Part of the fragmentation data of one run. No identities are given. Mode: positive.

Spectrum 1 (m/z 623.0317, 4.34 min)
MAIN PEAKS: 623.0315, 540.0038, 477.9858, 558.0145 | OTHER PEAKS: 475.9902, 393.9639, 455.9826, 413.9704, 331.9437, 415.9668, 541.0059, 351.9505, 538.2550, 289.9310, 565.2431, 457.9786, 353.9465, 269.9233

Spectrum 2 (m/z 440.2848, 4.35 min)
MAIN PEAKS: 440.2839, 404.3069, 405.3098 | OTHER PEAKS: 406.3120, 383.2098, 382.2050

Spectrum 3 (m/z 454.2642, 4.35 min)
MAIN PEAKS: 336.2806, 372.2582, 337.2842, 374.2549 | OTHER PEAKS: 373.2613, 418.2869, 171.0697, 158.0727, 436.3521, 156.0588, 375.2636, 186.0731, 144.0562, 419.2924

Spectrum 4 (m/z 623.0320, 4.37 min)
MAIN PEAKS: 623.0320, 540.0038, 477.9849, 558.0156 | OTHER PEAKS: 393.9633, 475.9894, 455.9826, 413.9705, 415.9661, 541.0063, 331.9438, 351.9509, 538.2556, 457.9786, 289.9299, 353.9463, 565.2429, 559.0173

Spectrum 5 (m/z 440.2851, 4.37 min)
MAIN PEAKS: 404.3065, 440.2845 | OTHER PEAKS: 405.3097, 406.3132

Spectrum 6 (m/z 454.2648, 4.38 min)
MAIN PEAKS: 336.2798, 372.2585 | OTHER PEAKS: 337.2827, 374.2574, 171.0705, 373.2587, 418.2873, 186.0701, 158.0744, 144.0587, 436.3524, 156.0588, 375.2642, 338.2913, 384.2613

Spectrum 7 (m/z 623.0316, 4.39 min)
MAIN PEAKS: 623.0318, 540.0043, 477.9854, 558.0154 | OTHER PEAKS: 475.9896, 393.9636, 455.9832, 413.9706, 415.9664, 331.9442, 541.0063, 351.9521, 289.9310, 538.2563, 457.9788, 565.2419, 269.9233, 290.9146

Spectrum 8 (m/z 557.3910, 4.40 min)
MAIN PEAKS: 444.3041, 557.3911, 445.3052 | OTHER PEAKS: 446.3133, 404.3080

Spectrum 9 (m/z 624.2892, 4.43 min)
MAIN PEAKS: 622.0285 | OTHER PEAKS: 540.0037, 477.9849, 558.0145

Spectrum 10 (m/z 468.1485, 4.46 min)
MAIN PEAKS: 430.1682, 432.1682, 414.1716, 358.2109, 378.1935, 394.1891 | OTHER PEAKS: 416.1702, 431.1704, 396.1870, 415.1761, 182.0444, 433.1708, 434.1633, 169.0344, 359.2113, 395.1908, 468.1464, 380.1926

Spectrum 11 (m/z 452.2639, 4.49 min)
MAIN PEAKS: 420.2367, 384.2605, 422.2349, 434.2541, 421.2414, 120.0748, 436.2493 | OTHER PEAKS: 398.2751, 385.2615, 386.2583, 435.2592, 452.2628, 88.0451, 399.2817, 423.2453, 416.1532, 387.2570, 424.2329

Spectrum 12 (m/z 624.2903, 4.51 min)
MAIN PEAKS: 622.0290 | OTHER PEAKS: 540.0040, 477.9850, 558.0158

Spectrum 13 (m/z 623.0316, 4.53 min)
MAIN PEAKS: 623.0319, 540.0038 | OTHER PEAKS: 605.2765, 477.9859, 558.0164, 531.2369, 559.2331, 606.2804, 455.9832, 475.9899, 393.9636, 551.2625, 415.9648, 541.0062, 550.2551, 413.9720

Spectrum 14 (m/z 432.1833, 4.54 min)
MAIN PEAKS: 396.2051, 360.2272, 398.2025, 397.2084 | OTHER PEAKS: 361.2302, 182.0435, 169.0342, 399.2067, 432.1824

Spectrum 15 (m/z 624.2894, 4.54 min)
MAIN PEAKS: 622.0292 | OTHER PEAKS: 540.0043, 477.9856, 624.2892, 558.0156, 605.2759

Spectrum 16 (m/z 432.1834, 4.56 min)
MAIN PEAKS: 396.2049, 398.2025, 360.2270, 397.2084 | OTHER PEAKS: 169.0340, 182.0431, 361.2307, 399.2054, 432.1831, 126.0109

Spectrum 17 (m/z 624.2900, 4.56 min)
MAIN PEAKS: 622.0284 | OTHER PEAKS: 540.0038, 477.9846, 558.0146

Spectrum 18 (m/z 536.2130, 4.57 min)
MAIN PEAKS: 380.1730, 382.1720, 381.1767 | OTHER PEAKS: 500.2327, 536.2114, 416.1513, 502.2310, 344.1942, 154.0091, 418.1471, 501.2369, 383.1709, 417.1529, 166.0102, 338.1645

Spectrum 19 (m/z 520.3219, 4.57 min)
MAIN PEAKS: 520.3236, 362.2975, 460.2989, 400.2729, 398.2741, 363.2984, 444.3015, 399.2783 | OTHER PEAKS: 461.3051, 482.2794, 401.2761, 488.2344, 481.2840, 445.3069, 483.2796, 480.2811, 462.3046, 436.2505

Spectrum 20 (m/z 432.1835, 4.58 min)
MAIN PEAKS: 396.2051, 398.2026, 397.2085 | OTHER PEAKS: 360.2271, 169.0342, 182.0432, 361.2304, 399.2052, 432.1832, 126.0113

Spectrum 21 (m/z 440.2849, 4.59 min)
MAIN PEAKS: 400.2042, 399.2063, 404.3065, 401.2038 | OTHER PEAKS: 405.3094, 361.2332, 363.2320, 362.2224, 170.0404, 169.0339, 402.2064, 437.1789, 182.0437, 438.1754, 184.0409, 183.0461, 126.0113, 398.2034

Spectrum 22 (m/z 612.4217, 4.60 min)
MAIN PEAKS: 326.1863, 199.0779, 100.0829, 171.0796, 84.9971, 156.1156, 609.2651, 327.1902 | OTHER PEAKS: 298.1881, 610.2720, 591.2651, 200.0807, 531.2364, 559.2247, 592.2658, 550.2519, 539.2489, 299.1920

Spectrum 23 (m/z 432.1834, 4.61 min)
MAIN PEAKS: 396.2054, 398.2029, 397.2084, 360.2272 | OTHER PEAKS: 169.0342, 182.0434, 361.2305, 399.2057, 126.0111, 432.1836

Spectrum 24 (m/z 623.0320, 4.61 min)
MAIN PEAKS: 623.0314, 540.0039, 477.9855, 558.0157 | OTHER PEAKS: 393.9633, 475.9892, 455.9830, 413.9706, 415.9664, 331.9429, 541.0058, 351.9524, 457.9781, 289.9304, 290.9156, 291.9266, 353.9467, 333.9394

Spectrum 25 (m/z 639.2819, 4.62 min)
MAIN PEAKS: 639.2816, 538.2565, 565.2432, 539.2607 | OTHER PEAKS: 566.2487, 521.2505, 493.2554, 621.2693, 595.2935, 537.2487, 451.2087, 466.2323, 465.2243, 503.2409, 522.2566, 547.2361, 494.2618, 552.2702

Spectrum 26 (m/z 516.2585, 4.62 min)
MAIN PEAKS: 398.2748, 362.2969, 399.2781, 400.2740 | OTHER PEAKS: 480.2813, 444.3020, 363.2995, 482.2797, 481.2859, 401.2758

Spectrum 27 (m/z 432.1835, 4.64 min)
MAIN PEAKS: 396.2054, 398.2030, 397.2087 | OTHER PEAKS: 360.2272, 169.0341, 182.0434, 399.2055, 361.2303, 432.1831, 126.0112

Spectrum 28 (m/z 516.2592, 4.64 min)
MAIN PEAKS: 398.2755, 400.2730, 399.2780 | OTHER PEAKS: 480.2805, 362.2974, 444.3022, 482.2794, 481.2856, 401.2762, 363.3014

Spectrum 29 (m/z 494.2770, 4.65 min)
MAIN PEAKS: 398.2756, 426.2711, 400.2725, 399.2792 | OTHER PEAKS: 434.2528, 362.2968, 436.2518, 162.0907, 428.2697, 427.2746, 462.2494, 102.0629, 401.2761, 390.2940, 435.2577, 464.2478, 494.2802, 144.0773

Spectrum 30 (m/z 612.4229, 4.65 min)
MAIN PEAKS: 539.2379, 326.1855, 199.0786, 84.9971, 540.2404, 171.0804, 100.0831 | OTHER PEAKS: 156.1158, 609.2676, 610.2733, 298.1895, 327.1894, 550.2539, 172.0861, 200.0807, 591.2600, 531.2374, 610.3445

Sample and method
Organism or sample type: Moorena bouillonii
Acquired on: impact HD
Study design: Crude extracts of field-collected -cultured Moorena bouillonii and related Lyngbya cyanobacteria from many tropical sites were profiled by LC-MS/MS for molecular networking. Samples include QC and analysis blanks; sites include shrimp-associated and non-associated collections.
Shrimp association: shrimp
Material: cyanobacterial biomass
Latitude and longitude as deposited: 10.57 N, 72.63 E
Setting: Lakshadweep Islands
Extract: dichloromethane-methanol (2:1)
Title: Moorena bouillonii extracts
Tags: Cyanobacterium, Moorena bouillonii
